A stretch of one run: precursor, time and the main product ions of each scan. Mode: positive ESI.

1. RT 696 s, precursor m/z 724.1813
447.2959(999),438.2901(929),679.4604(927),721.1632(909),467.3118(895),505.3368(887),496.3315(836),621.4203(796),389.2526(757),409.2697(749),525.3539(744),563.3766(708),720.8264(621),380.2496(613),721.4962(599),117.0975(590),175.1382(515),554.3743(504).

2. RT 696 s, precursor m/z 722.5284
438.2917(999),467.3121(969),496.3328(838),409.2707(787),447.2943(781),679.4604(758),720.8267(699),621.4208(628),389.2540(627),525.3537(621),563.3792(608),380.2492(606),505.3362(579),554.3735(502),117.0975(469),438.7935(424),175.1389(420),467.8135(413).

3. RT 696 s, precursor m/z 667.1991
667.1984(999),447.2939(72),409.2707(70),226.9559(60),583.3956(54),117.0975(54),533.3464(53),467.3065(53),395.2552(51),496.3318(51),475.3056(51),525.3533(48),133.0902(46),389.2498(45),554.3773(43),496.8358(42),497.3245(42),453.2930(42).

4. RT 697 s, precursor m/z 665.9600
665.9601(999),663.4426(813),226.9563(796),525.3539(674),663.6892(626),496.3364(585),438.2920(563),467.3102(492),663.9400(447),554.3727(443),460.3038(438),446.2903(429),447.2923(427),505.3373(416),482.3162(405),359.2264(389),117.0988(388),504.3311(376).

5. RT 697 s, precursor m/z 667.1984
667.1975(999),226.9563(70),554.3743(66),438.2921(59),525.3535(55),467.3117(54),496.3286(52),117.0978(51),505.3279(45),511.3397(45),540.3561(45),447.2839(44),409.2710(43),439.2791(42),446.2880(41),504.3325(41),380.2511(40),663.6927(38).

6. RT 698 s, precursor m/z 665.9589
665.9540(999),438.2904(490),409.2691(415),663.4521(364),554.3738(360),496.3313(356),563.3731(347),117.0981(340),226.9567(338),389.2561(317),525.3542(308),467.3111(304),621.4110(301),533.3493(299),663.9483(296),663.6924(293),175.1386(292),496.8348(290).

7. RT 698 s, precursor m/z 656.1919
656.1913(999),653.1866(57),652.6926(51),482.3172(49),511.3369(43),652.9439(42),417.2679(41),424.2777(41),540.8598(41),497.3197(37),438.2862(36),117.0965(36),475.3076(34),409.2754(33),525.3553(31),555.3654(31),115.0820(30),461.2909(30).

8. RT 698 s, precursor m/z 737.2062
489.3238(999),460.3033(994),467.3113(894),438.2907(861),431.2843(842),496.3328(840),402.2617(792),433.2794(789),447.2952(783),679.4633(776),117.0974(757),505.3380(744),409.2705(718),723.4865(713),518.3463(687),563.3790(675),175.1381(644),621.4197(635).

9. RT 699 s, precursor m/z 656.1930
656.1928(999),175.1390(56),496.3367(49),467.3087(48),621.4196(45),395.2550(42),547.3690(41),652.6909(39),117.0984(38),534.3422(38),511.3351(37),652.9420(37),497.3202(36),447.2873(35),468.3051(34),482.3174(34),424.2777(33),460.2993(33).

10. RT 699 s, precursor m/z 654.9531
652.6902(999),652.4398(980),652.9290(592),453.2941(517),447.2952(509),651.4397(492),467.3085(487),525.3570(468),569.3777(437),482.3187(426),395.2539(414),653.4371(404),653.1948(396),496.3309(394),505.3288(389),526.3438(389),157.1313(368),547.3622(366).

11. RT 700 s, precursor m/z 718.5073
447.2962(999),505.3369(883),467.3109(855),679.4621(802),117.0972(761),621.4201(755),409.2715(753),438.2930(749),389.2554(747),563.3790(710),496.3336(707),175.1387(671),525.3549(597),380.2504(558),554.3748(508),714.9841(470),233.1797(445),438.7950(367).

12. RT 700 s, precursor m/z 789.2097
789.2100(999),740.5087(52),475.3112(50),117.0984(47),417.2666(46),533.3526(43),740.1759(41),446.2917(40),504.3304(40),447.2951(39),679.4578(38),562.3719(36),740.8448(35),388.2480(35),175.1394(34),467.3149(34),438.2907(34),621.4232(32).

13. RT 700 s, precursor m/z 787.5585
117.0978(999),740.5107(879),438.2908(819),740.1752(682),533.3536(649),447.2952(648),475.3105(642),175.1392(594),504.3297(579),446.2924(574),157.1282(572),467.3126(565),737.5056(558),784.1984(554),621.4222(553),417.2689(549),409.2704(538),505.3371(538).

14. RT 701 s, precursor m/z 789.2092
789.2096(999),475.3098(47),157.1294(43),438.2907(42),740.5093(40),504.3303(39),175.1384(38),740.1766(38),117.0970(36),417.2696(36),505.3360(34),467.3118(33),737.5034(33),99.0876(33),533.3506(33),447.2950(33),563.3766(32),753.4998(32).

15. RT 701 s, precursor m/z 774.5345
774.5342(999),725.8333(115),725.5017(96),726.1754(65),453.2985(50),117.0967(50),447.2977(47),511.3392(45),467.3146(44),424.2755(39),438.2912(37),754.8502(37),175.1396(36),726.5059(36),409.2701(35),482.3164(34),540.3588(34),737.5073(34).

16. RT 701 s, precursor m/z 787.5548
117.0981(999),175.1395(939),99.0870(868),504.3310(864),740.5140(862),475.3087(827),505.3365(816),784.5378(728),447.2974(724),467.3094(704),438.2892(684),679.4625(683),389.2553(678),157.1283(667),409.2685(660),562.3729(659),417.2719(651),446.2905(640).

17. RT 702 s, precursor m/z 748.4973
725.8358(999),725.5015(792),745.1823(754),726.1692(633),745.5169(497),744.8474(444),726.5050(354),745.8522(259),726.8400(157),746.1844(88),727.1721(48),746.5107(36),725.4089(26),117.0986(26),175.1386(25),748.5004(24),496.3310(23),505.3380(22).

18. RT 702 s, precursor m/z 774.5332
774.5329(999),725.8380(127),725.5036(83),726.1686(72),540.3598(63),482.3187(58),453.2955(52),511.3377(52),467.3108(47),424.2783(46),496.3338(41),438.2903(40),395.2549(40),409.2694(38),737.5058(38),117.0986(38),447.2949(36),419.2640(35).

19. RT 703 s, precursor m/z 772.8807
725.8348(999),725.5013(779),726.1652(542),769.8596(513),117.0972(473),769.5270(415),511.3348(403),467.3111(403),767.5131(335),175.1393(330),770.1967(317),438.2928(315),395.2563(315),496.3339(310),737.4987(310),424.2756(303),621.4220(303),482.3207(303).

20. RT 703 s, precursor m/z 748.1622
745.1822(999),725.8353(959),744.8474(807),725.5009(785),726.1688(751),745.5161(649),745.8520(382),726.5054(358),726.8383(162),746.1843(162),744.5064(95),746.5184(66),727.1729(36),157.1276(20).

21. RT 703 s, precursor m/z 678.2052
678.2079(999),438.2912(112),496.3304(103),175.1399(83),117.0974(73),583.3925(72),525.3576(71),467.3105(69),389.2506(67),438.7922(63),489.3255(62),496.8358(59),611.3632(58),549.3459(57),409.2692(56),404.2474(55),380.2513(55),437.2360(54).

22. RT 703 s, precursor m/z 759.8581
759.8577(999),740.1746(239),740.5099(230),740.8465(135),741.1778(96),467.3116(61),438.2911(58),489.3258(55),447.2977(51),756.1940(50),756.5043(50),460.3045(49),496.3325(47),431.2828(45),679.4646(44),175.1393(42),409.2718(41),737.4982(41).

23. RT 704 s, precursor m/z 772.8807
725.8361(999),117.0976(881),725.5007(823),726.1694(665),511.3352(615),453.2971(494),482.3183(486),409.2711(463),438.2893(433),157.1278(422),540.3592(406),467.3139(402),737.5032(386),389.2543(380),395.2554(378),380.2502(374),505.3366(374),496.3315(351).

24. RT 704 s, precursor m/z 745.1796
745.1802(999),725.8339(979),725.5003(854),726.1682(538),741.5142(325),726.5013(271),741.8478(170),741.1783(113),467.3099(109),438.2906(107),737.5028(93),726.8368(81),447.2939(81),409.2703(80),496.3289(74),467.8151(72),525.3539(71),679.4599(64).

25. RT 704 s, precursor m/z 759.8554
759.8575(999),740.1735(154),740.5111(146),740.8458(94),438.2909(67),467.3130(57),741.1803(56),117.0972(50),489.3251(48),409.2726(46),447.2934(46),460.3059(44),518.3455(42),737.5038(42),431.2812(41),496.3330(41),525.3542(40),389.2520(35).

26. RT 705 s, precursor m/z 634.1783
634.1785(999),226.9567(193),158.9704(126),631.4051(114),630.9191(75),496.3318(61),630.6765(52),632.4075(45),631.1680(40),548.8489(38),90.9825(36),438.2919(35),519.3402(35),504.3410(35),432.2721(33),453.2963(32),175.1386(30),569.3870(29).

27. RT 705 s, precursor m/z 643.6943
641.4273(999),640.4130(906),640.9198(647),496.3351(561),438.2915(547),641.9276(443),641.6740(430),496.8304(395),489.3242(380),431.2779(376),518.3501(374),402.2630(371),447.2917(369),554.3703(366),446.2879(355),409.2711(352),157.1270(345),389.2513(340).

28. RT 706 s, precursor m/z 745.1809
745.1807(999),725.8333(536),725.5002(515),726.1678(344),726.5045(159),741.5107(139),409.2702(92),467.3121(87),496.3339(78),438.2931(77),447.2953(74),741.8448(67),380.2504(63),737.5043(61),741.1805(61),505.3340(60),389.2545(59),117.0972(58).

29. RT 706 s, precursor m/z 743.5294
740.5096(999),740.8440(683),740.1743(669),741.1782(346),725.4996(205),725.8338(201),741.5128(160),726.1691(110),741.8516(51),438.2883(42),726.5015(41),496.3327(41),447.2946(40),467.3125(39),409.2697(35),389.2547(34),679.4585(34),525.3511(33).

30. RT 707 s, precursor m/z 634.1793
634.1781(999),226.9566(186),631.4087(94),630.9193(50),632.4121(46),158.9682(44),583.3892(38),447.2928(38),362.9343(37),446.2902(37),151.0923(36),525.3557(35),490.3124(32),554.3727(31),467.3124(30),504.3233(30),375.2365(28),547.3679(28).

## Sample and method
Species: Mus musculus
Mass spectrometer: impact
Extract: 50% methanol
Time: day 35 post-infection
Health: Chagas disease (infected)
Material: feces
Infection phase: post
Latitude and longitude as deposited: 32.84 N, 117.26 W
Method: LC-MS C18 positive ESI, maXis Impact
Treatment: Trypanosoma cruzi infection (CL+Luc)
Keywords: Chagas, fecal, Trypanosoma cruzi
Accession: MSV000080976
